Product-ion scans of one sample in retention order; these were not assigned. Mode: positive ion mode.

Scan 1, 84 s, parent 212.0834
++++ (over 60%)	150.9854
+++ (25 to 60%)	95.9985,125.0021,126.0166,136.0370,150.0562,152.0345,164.0727,210.0856
++ (5 to 25%)	105.0274,122.0188,151.0520,164.0355,166.0512,176.0759,178.0551,192.0715,212.0837

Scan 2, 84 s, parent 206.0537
++++ (over 60%)	178.0546
+++ (25 to 60%)	134.0218,148.0401,160.0416,162.0213,206.0533
++ (5 to 25%)	95.9981,107.0290,115.0120,117.0156,120.0402,131.0334,132.0414,146.0232,162.0575,188.0409,188.0770,204.0758

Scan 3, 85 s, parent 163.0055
++++ (over 60%)	88.9907
+++ (25 to 60%)	91.0060,116.9918,135.0045
++ (5 to 25%)	93.0099,95.0042,106.0214,110.0170,118.0229,119.0095,120.0403,122.0189,123.0029,133.0389,136.0387,145.0397,146.0237,148.0385

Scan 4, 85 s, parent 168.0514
++++ (over 60%)	121.0351
+++ (25 to 60%)	95.0036,110.0171,122.0424
++ (5 to 25%)	79.0038,94.0148,107.0174,108.0015,108.0247,122.0205,124.0356,125.0023,138.0185,148.0395,149.0353,153.0438,166.0530,166.0865

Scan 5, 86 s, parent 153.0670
++++ (over 60%)	135.0532
+++ (25 to 60%)	107.0157,108.0249,109.0320
++ (5 to 25%)	94.0069,106.0208,109.0093,110.0164,118.0106,120.0275,121.0358,122.0429,123.0501,125.0323,133.0383,136.0566,137.0463,153.0691

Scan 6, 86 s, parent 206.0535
++++ (over 60%)	160.0418,178.0551
+++ (25 to 60%)	148.0400,206.0538
++ (5 to 25%)	116.0067,117.0159,120.0395,130.0258,132.0420,134.0213,146.0232,147.0312,162.0223,162.0570,176.0394,188.0401,204.0376,204.0752

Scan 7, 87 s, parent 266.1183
++++ (over 60%)	163.0055,207.0381
++ (5 to 25%)	95.9982,116.9917,135.0058,144.9918,164.0089,208.0414
+ (up to 5%)	221.1034,264.1016

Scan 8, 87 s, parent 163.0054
++++ (over 60%)	88.9908
+++ (25 to 60%)	135.0062
++ (5 to 25%)	89.9941,91.0060,93.0098,95.0034,106.0202,116.9914,117.0145,118.0244,119.0081,122.0171,123.0038,133.0382,134.0222,136.0371,147.0067,148.0384

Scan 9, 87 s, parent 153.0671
++++ (over 60%)	135.0536
+++ (25 to 60%)	107.0165,108.0251,109.0328
++ (5 to 25%)	92.9990,106.0213,109.0093,110.0172,111.0142,120.0286,121.0348,122.0433,123.0503,125.0309,133.0360,136.0570,137.0442,153.0672

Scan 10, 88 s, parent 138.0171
++++ (over 60%)	120.0031
+++ (25 to 60%)	95.9978,111.9963
++ (5 to 25%)	93.9826,121.0075,123.0289,136.0378,138.0172
+ (up to 5%)	67.9961,91.0073,92.0036,93.0101,94.0177,96.0214,97.0021,109.0093,113.0017,124.0225

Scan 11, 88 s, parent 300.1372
++++ (over 60%)	83.9953,86.0478,197.0996
+++ (25 to 60%)	129.0266,298.1256
++ (5 to 25%)	84.0318,100.0677,110.0254,120.0397,123.9984,134.0587,136.0373,148.0387,198.1025,242.0589,270.0579,280.1120,298.0980

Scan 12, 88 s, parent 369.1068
++++ (over 60%)	177.0234
+++ (25 to 60%)	144.9916
++ (5 to 25%)	116.9921,149.0246,163.0053,178.0269,195.0585,208.0710
+ (up to 5%)	95.9982,129.0641,135.0075,145.9946,168.0498,178.0534,192.0564,206.0553,214.0808,367.1749

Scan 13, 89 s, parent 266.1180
++++ (over 60%)	163.0055,207.0381
++ (5 to 25%)	116.9916,135.0059,144.9922,164.0091,208.0411
+ (up to 5%)	95.9985

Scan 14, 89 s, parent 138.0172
++++ (over 60%)	120.0035
+++ (25 to 60%)	95.9982,111.9967
++ (5 to 25%)	92.0024,93.9824,121.0074,124.0231,138.0167
+ (up to 5%)	67.9965,75.9666,93.0095,94.0187,108.0004,109.9802,113.0001,123.0262,136.0368

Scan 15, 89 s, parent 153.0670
++++ (over 60%)	135.0537
+++ (25 to 60%)	107.0175,108.0256,109.0324
++ (5 to 25%)	79.9991,92.0023,106.0211,110.0167,120.0274,121.0346,122.0184,122.0427,123.0500,125.0318,133.0380,134.0223,136.0571,137.0443

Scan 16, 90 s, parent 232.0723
++++ (over 60%)	232.0725
++ (5 to 25%)	95.0028,122.0194,138.0176,144.0439,151.0271,186.0612,188.0409,200.0417,204.0745,215.0673,230.0937
+ (up to 5%)	132.0418,172.0442,188.0766,189.0460,216.0383,216.0719

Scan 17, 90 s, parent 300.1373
++++ (over 60%)	86.0476,197.1007
+++ (25 to 60%)	83.9951,129.0267
++ (5 to 25%)	100.0669,120.0390,123.9981,148.0387,152.0354,163.0027,174.0581,198.1027,228.0732,254.0943,282.0945,298.0912,298.1335,300.1374

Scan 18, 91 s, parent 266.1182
++++ (over 60%)	163.0057,207.0382
++ (5 to 25%)	116.9917,135.0058,144.9921,164.0092,208.0414
+ (up to 5%)	95.9982

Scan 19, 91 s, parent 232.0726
++++ (over 60%)	232.0723
++ (5 to 25%)	95.0028,122.0193,138.0175,144.0441,151.0273,188.0408,215.0674,230.0927
+ (up to 5%)	131.0097,172.0431,175.0313,186.0618,188.0771,189.0470,200.0429,204.0738,216.0385

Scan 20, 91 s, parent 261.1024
++++ (over 60%)	107.0055,136.0374
+++ (25 to 60%)	154.0387,155.0462,259.1224
++ (5 to 25%)	70.0122,98.9301,108.0059,110.0535,113.0285,119.0072,122.0553,188.0757,197.1008,202.0577,216.0749,233.1051,261.1036

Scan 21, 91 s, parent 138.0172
++++ (over 60%)	95.9982,120.0034
+++ (25 to 60%)	111.9961,138.0171
++ (5 to 25%)	92.0028,93.9819,94.0194,96.0234,107.9996,110.0169,121.0046,123.0280,136.0370
+ (up to 5%)	77.9833,95.0242,97.0010,107.0261,111.0495

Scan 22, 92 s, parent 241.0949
++++ (over 60%)	83.9956,130.0470
+++ (25 to 60%)	70.0126,86.0484,108.0008,123.0034,181.0670
++ (5 to 25%)	98.9288,121.0361,125.0313,135.0530,145.0388,148.0394,150.0565,163.0061,163.0546,195.0837,197.1001

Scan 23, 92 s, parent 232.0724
++++ (over 60%)	232.0724
++ (5 to 25%)	95.0027,122.0194,138.0175,144.0436,151.0271,186.0611,188.0406,189.0464,200.0424,204.0738,215.0676,230.0934
+ (up to 5%)	172.0438,175.0301,188.0773,216.0392,216.0716

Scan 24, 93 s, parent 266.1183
++++ (over 60%)	163.0055,207.0379
++ (5 to 25%)	135.0060,144.9920,164.0090,208.0418
+ (up to 5%)	95.9978,116.9914,221.1030

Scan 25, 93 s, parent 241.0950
++++ (over 60%)	83.9955,130.0467
+++ (25 to 60%)	70.0127,108.0005,181.0658
++ (5 to 25%)	86.0474,98.9303,109.0313,121.0343,122.0197,123.0038,125.0308,133.0368,135.0061,135.0531,163.0053,163.0525,209.0643

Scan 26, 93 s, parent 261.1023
++++ (over 60%)	259.1231
+++ (25 to 60%)	107.0050,122.0554,136.0380
++ (5 to 25%)	98.9296,108.0018,108.0368,110.0532,116.9430,120.0401,154.0389,155.0467,188.0674,197.1003,202.0576,216.0762,259.0898,261.1057

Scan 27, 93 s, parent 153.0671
++++ (over 60%)	135.0536
+++ (25 to 60%)	79.9996,107.0166,108.0254,109.0322,110.0168,125.0305,134.0220
++ (5 to 25%)	82.0155,94.0169,106.0207,120.0274,121.0346,122.0429,123.0508,135.0245,137.0461,153.0693

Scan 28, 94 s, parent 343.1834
++++ (over 60%)	127.0467
+++ (25 to 60%)	86.0482,140.0328,155.0471,163.0050,167.0482,185.0618,195.0535
++ (5 to 25%)	70.0127,128.0497,136.0389,148.0372,149.0334,150.0520,163.0501,164.0347,183.1186,341.1460

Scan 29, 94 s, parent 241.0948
++++ (over 60%)	83.9953,130.0470
+++ (25 to 60%)	70.0121,181.0663
++ (5 to 25%)	86.0472,108.0006,109.0306,121.0349,123.0036,125.0309,133.0370,135.0524,137.0340,145.0402,163.0053,163.0534,182.0686,209.0655

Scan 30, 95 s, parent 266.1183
++++ (over 60%)	163.0054,207.0380
++ (5 to 25%)	95.9982,135.0057,144.9918,164.0095,208.0410,221.1028
+ (up to 5%)	88.9911,116.9916,123.9983,136.0363,148.0397,190.0551,264.1035,264.1355

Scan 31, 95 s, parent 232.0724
++++ (over 60%)	232.0730
+++ (25 to 60%)	134.0214,215.0682,230.0925
++ (5 to 25%)	95.0026,122.0189,138.0169,144.0439,148.0398,149.0478,151.0274,172.0443,186.0604,188.0403,188.0780,200.0426,204.0754,216.0719

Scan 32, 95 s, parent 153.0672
++++ (over 60%)	134.0215
+++ (25 to 60%)	109.0322,110.0170,135.0535
++ (5 to 25%)	79.9995,106.0211,107.0167,108.0295,121.0357,122.0423,123.0273,123.0495,125.0306,126.0148,135.0249,136.0583,137.0444,151.0534

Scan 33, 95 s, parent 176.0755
++++ (over 60%)	120.0397,134.0215,176.0759
++ (5 to 25%)	106.0212,107.0289,121.0435,132.0422,133.0488,135.0249,174.0602
+ (up to 5%)	108.0350,130.0263,131.0332,133.0139,144.0441,148.0394,148.0762,163.0121

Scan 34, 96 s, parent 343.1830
++++ (over 60%)	86.0480,127.0464,163.0059
+++ (25 to 60%)	70.0129,140.0352,149.0345,150.0205,155.0477,167.0491,195.0567,341.1410
++ (5 to 25%)	110.0277,120.0400,163.0534,164.0370,166.0544,185.0601,328.1008

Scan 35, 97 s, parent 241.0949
++++ (over 60%)	83.9954,130.0471,163.0530,181.0670
+++ (25 to 60%)	70.0125,121.0349,125.0305,133.0371,135.0529,163.0047
++ (5 to 25%)	108.0001,108.0250,109.0320,123.0032,135.0058,137.0294,145.0402,209.0653

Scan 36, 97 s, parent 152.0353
++++ (over 60%)	134.0217
+++ (25 to 60%)	110.0172
++ (5 to 25%)	79.9996,92.0035,106.0211,107.0286,108.0369,126.0144,135.0245,137.0457,150.0919,152.0354
+ (up to 5%)	82.0157,108.0014,109.0314,120.0390,123.0259,135.0536

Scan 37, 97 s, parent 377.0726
++++ (over 60%)	163.0053,195.0585,377.0718
+++ (25 to 60%)	135.0062
++ (5 to 25%)	83.9954,116.9903,120.0412,123.0024,138.0260,144.9910,164.0089,165.0199,184.9898,197.0137,215.0258,249.0065,273.0082,375.1516

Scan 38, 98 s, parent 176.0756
++++ (over 60%)	120.0396,134.0217,176.0756
++ (5 to 25%)	106.0213,107.0290,121.0433,132.0417,133.0492,135.0247,148.0761
+ (up to 5%)	79.0042,174.0594

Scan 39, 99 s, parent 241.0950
++++ (over 60%)	163.0529
+++ (25 to 60%)	83.9951,121.0349,133.0373,135.0534,145.0408,163.0046,181.0664
++ (5 to 25%)	70.0125,108.0008,108.0244,109.0330,123.0031,125.0309,130.0469,135.0069,137.0325,151.0516

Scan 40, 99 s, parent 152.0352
++++ (over 60%)	134.0217
+++ (25 to 60%)	110.0167
++ (5 to 25%)	79.9995,107.0284,108.0007,126.0156,135.0261,152.0351
+ (up to 5%)	82.0169,92.0030,106.0213,111.0207,118.0115,135.0538,137.0459,150.0208,150.0562,150.0934

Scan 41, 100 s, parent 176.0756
++++ (over 60%)	120.0396,134.0214,176.0756
++ (5 to 25%)	106.0212,107.0289,121.0427,132.0420,135.0248
+ (up to 5%)	108.0340,133.0487,146.0591,148.0757,174.0601

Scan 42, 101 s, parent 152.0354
++++ (over 60%)	134.0217
+++ (25 to 60%)	110.0166
++ (5 to 25%)	79.9997,107.0289,108.0001,111.9971,119.0187,126.0149,135.0254,152.0357
+ (up to 5%)	82.0157,92.0016,93.9827,106.0218,108.0343,118.0100,122.0193,135.0551

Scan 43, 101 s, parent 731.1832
++++ (over 60%)	377.0729
+++ (25 to 60%)	163.0054
++ (5 to 25%)	164.0090,378.0766,379.0809
+ (up to 5%)	215.0260,359.0591,374.0663,411.0513,429.0622,585.1128

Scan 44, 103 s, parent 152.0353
++++ (over 60%)	134.0219
+++ (25 to 60%)	110.0170
++ (5 to 25%)	79.9999,93.9826,106.0211,107.0279,108.0005,108.0258,111.9967,119.0187,126.0157,135.0253,135.0541,152.0354
+ (up to 5%)	92.0032,118.0118,123.0515,137.0456

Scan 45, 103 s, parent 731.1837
++++ (over 60%)	377.0728
+++ (25 to 60%)	163.0057
++ (5 to 25%)	164.0088,378.0764
+ (up to 5%)	359.0593,374.0660,379.0809,411.0507,429.0633,585.1128

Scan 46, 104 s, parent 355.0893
++++ (over 60%)	163.0056
++ (5 to 25%)	135.0059,144.9919,164.0091
+ (up to 5%)	116.9917

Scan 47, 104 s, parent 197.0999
++++ (over 60%)	138.0285
+++ (25 to 60%)	110.0283,154.0389,195.0590
++ (5 to 25%)	70.0124,83.0113,98.0137,100.0305,123.0020,124.0719,139.0318,153.0312,169.1006,197.1000
+ (up to 5%)	72.0285,108.9958,141.1009,155.0427

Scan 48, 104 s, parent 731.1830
++++ (over 60%)	377.0728
+++ (25 to 60%)	163.0055
++ (5 to 25%)	378.0766
+ (up to 5%)	164.0093,215.0258,374.0652,379.0816,429.0637,585.1133

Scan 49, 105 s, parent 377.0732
++++ (over 60%)	163.0057,377.0731
+++ (25 to 60%)	135.0061,195.0592
++ (5 to 25%)	110.0267,120.0378,136.0373,144.9932,164.0080,179.0364,182.0524,184.9884,197.1002,215.0263,273.0085,374.1559,375.1518,375.1776

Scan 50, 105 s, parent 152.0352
++++ (over 60%)	111.9966,134.0220
+++ (25 to 60%)	93.9818,110.0178,119.0194
++ (5 to 25%)	79.9991,94.0192,106.0209,107.0282,108.0248,118.0102,122.0204,126.0149,135.0540,137.0455,150.0556,150.0927,152.0354

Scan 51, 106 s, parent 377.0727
++++ (over 60%)	163.0055
+++ (25 to 60%)	135.0061,195.0585,377.0723
++ (5 to 25%)	84.0308,95.9974,110.0272,120.0398,136.0365,144.9922,152.0376,164.0097,197.0989,215.0271,221.0763,254.9948,273.0065,375.1509

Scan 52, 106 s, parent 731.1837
++++ (over 60%)	377.0726
+++ (25 to 60%)	163.0054
++ (5 to 25%)	378.0760
+ (up to 5%)	164.0089,215.0258,359.0605,374.0658,379.0810,411.0525,429.0626,585.1131

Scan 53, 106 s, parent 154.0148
++++ (over 60%)	111.9966
+++ (25 to 60%)	93.9822
++ (5 to 25%)	110.0165,112.9990,123.0507,134.0217,135.0529,152.0356,152.0719
+ (up to 5%)	75.9673,79.9998,94.0185,107.0165,108.0248,108.0367,121.9834,125.0320,139.9976

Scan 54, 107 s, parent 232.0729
++++ (over 60%)	122.0192
+++ (25 to 60%)	232.0726
++ (5 to 25%)	109.0085,121.0236,123.0232,134.0220,160.0418,176.0748,186.0617,188.0407,189.0489,200.0422,214.0593,215.0681,230.0923
+ (up to 5%)	146.0242,161.0499,230.0566

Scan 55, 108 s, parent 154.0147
++++ (over 60%)	111.9966
+++ (25 to 60%)	93.9820
++ (5 to 25%)	110.0163,123.0510,134.0210,135.0526,152.0344,152.0716
+ (up to 5%)	75.9659,94.9862,106.0215,107.0160,109.0084,112.9998,121.0349,121.9822,137.0449,139.9954

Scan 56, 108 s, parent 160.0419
++++ (over 60%)	160.0417
+++ (25 to 60%)	88.9908,130.0256
++ (5 to 25%)	80.9833,93.0107,110.9881,115.0115,116.9924,117.0155,118.0219,131.0310,132.0427,135.0058,145.0403,146.0480
+ (up to 5%)	79.9989,92.0018,107.0061

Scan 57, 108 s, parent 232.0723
++++ (over 60%)	122.0191,232.0725
++ (5 to 25%)	134.0221,146.0594,171.0595,172.0432,176.0750,188.0410,189.0474,200.0413,215.0670,216.0387,216.0741,230.0920
+ (up to 5%)	111.9977,120.0386,186.0593,214.0594

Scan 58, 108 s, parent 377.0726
++++ (over 60%)	163.0055
+++ (25 to 60%)	135.0065,195.0593,377.0710
++ (5 to 25%)	110.0280,136.0365,144.9934,164.0087,176.0480,184.9899,197.0986,215.0253,221.0762,249.0761,254.9925,273.0076,375.1448,375.1810

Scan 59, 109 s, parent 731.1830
++++ (over 60%)	377.0729
+++ (25 to 60%)	163.0057
++ (5 to 25%)	164.0097,378.0756
+ (up to 5%)	215.0273,359.0617,374.0669,379.0808,411.0520,429.0610,585.1124

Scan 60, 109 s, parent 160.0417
++++ (over 60%)	160.0420
+++ (25 to 60%)	88.9908,117.0154,130.0262
++ (5 to 25%)	80.9832,93.0096,110.9885,115.0121,116.9916,118.0223,131.0291,132.0417,135.0054,145.0397,146.0481
+ (up to 5%)	62.9684,92.0021,158.0630

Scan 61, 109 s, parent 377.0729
++++ (over 60%)	163.0054
+++ (25 to 60%)	195.0592,377.0722
++ (5 to 25%)	70.0126,86.0473,110.0274,135.0050,138.0265,144.9934,160.0414,164.0085,221.0804,235.1193,236.9865,273.0062,359.0621,375.1460,375.1829

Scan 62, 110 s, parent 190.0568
++++ (over 60%)	80.9833
+++ (25 to 60%)	122.0189,146.0238,147.0320,148.0398,161.0480,162.0578,190.0570
++ (5 to 25%)	107.0285,108.0015,111.9967,120.0377,133.0132,144.0447,160.0414,160.0659,174.0568,188.0770

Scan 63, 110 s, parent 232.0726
++++ (over 60%)	232.0726
+++ (25 to 60%)	122.0192,215.0673,230.0941
++ (5 to 25%)	107.0293,134.0216,136.0368,144.0439,160.0422,172.0429,173.0494,186.0605,188.0417,188.0753,200.0421,214.0585,216.0395,230.0576

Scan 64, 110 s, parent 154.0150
++++ (over 60%)	152.0718
+++ (25 to 60%)	93.9822,111.9960,134.0212,135.0539
++ (5 to 25%)	79.9989,80.9841,94.0192,107.0162,109.0331,110.0154,120.0274,122.0405,123.0517,124.0349,136.0380,137.0460,152.0351

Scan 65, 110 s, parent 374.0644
++++ (over 60%)	163.0057
++ (5 to 25%)	86.0479,135.0064,144.9921,164.0089,197.1014,273.0082,372.1345,372.1688
+ (up to 5%)	130.0102,142.0489,148.0252,165.0181,195.0579,199.1525,236.9824,254.9952,282.1632

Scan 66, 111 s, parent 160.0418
++++ (over 60%)	160.0418
+++ (25 to 60%)	88.9909,117.0157,130.0261
++ (5 to 25%)	79.9987,80.9840,93.0100,98.9309,110.9880,115.0127,116.9923,118.0221,131.0310,132.0419,135.0057,145.0388,146.0471,158.0621

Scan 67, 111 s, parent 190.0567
++++ (over 60%)	122.0192
+++ (25 to 60%)	80.9835,190.0569
++ (5 to 25%)	94.0181,108.0010,111.9968,118.0237,123.0235,133.0142,144.0444,146.0235,147.0306,148.0400,160.0416,161.0481,162.0573,174.0585,188.0770

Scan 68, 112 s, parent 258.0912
++++ (over 60%)	98.0506,108.0007,137.0219,258.0915
+++ (25 to 60%)	122.0193
++ (5 to 25%)	98.9296,107.0051,123.0035,134.0202,136.0372,138.0228,152.0719,163.0051,228.0412,242.0576,243.0649,256.0763,256.1091

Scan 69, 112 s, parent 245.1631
++++ (over 60%)	84.0319,86.0480,105.0257,131.0101,229.0851
+++ (25 to 60%)	103.0097,136.0359,149.0238,243.0905
++ (5 to 25%)	108.0007,120.0400,123.0043,130.0257,160.0423,174.0592,187.0674,214.0602,228.0758

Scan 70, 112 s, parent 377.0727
++++ (over 60%)	163.0053,195.0586
+++ (25 to 60%)	86.0476,375.1771,377.0729
++ (5 to 25%)	110.0258,116.9921,120.0398,135.0060,136.0368,142.0489,144.9919,164.0107,215.0280,237.1334,273.0069,374.1446,375.1506

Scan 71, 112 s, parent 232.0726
++++ (over 60%)	232.0722
+++ (25 to 60%)	215.0676,230.0935
++ (5 to 25%)	122.0198,137.0220,144.0440,148.0381,151.0277,172.0434,173.0509,186.0608,188.0414,188.0764,200.0419,214.0601,216.0396,216.0721,230.0570

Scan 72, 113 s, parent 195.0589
++++ (over 60%)	138.0285
+++ (25 to 60%)	195.0588
++ (5 to 25%)	83.0111,110.0282,123.0022,139.0313
+ (up to 5%)	108.9957,122.0552,154.0392,167.0842

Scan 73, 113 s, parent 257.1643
++++ (over 60%)	98.0510
+++ (25 to 60%)	137.0215
++ (5 to 25%)	98.9295,99.0533,108.0004,120.0395,122.0189,123.0028,136.0372,152.0717,163.0055,243.0670,257.1659
+ (up to 5%)	116.9427,123.0219,148.0390,158.0825,242.0565

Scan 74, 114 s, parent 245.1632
++++ (over 60%)	131.0099,187.0695
+++ (25 to 60%)	86.0478,103.0089,105.0256,107.9997,149.0237,172.0436,174.0580,186.0604,188.0741,214.0593,229.0846
++ (5 to 25%)	120.0400,136.0375,160.0418,228.0765,230.0572

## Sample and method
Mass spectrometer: impact HD
Sample: material: ground coffee culture extract; extract: 50% methanol in water; time: day 0; run type: medium control
Title: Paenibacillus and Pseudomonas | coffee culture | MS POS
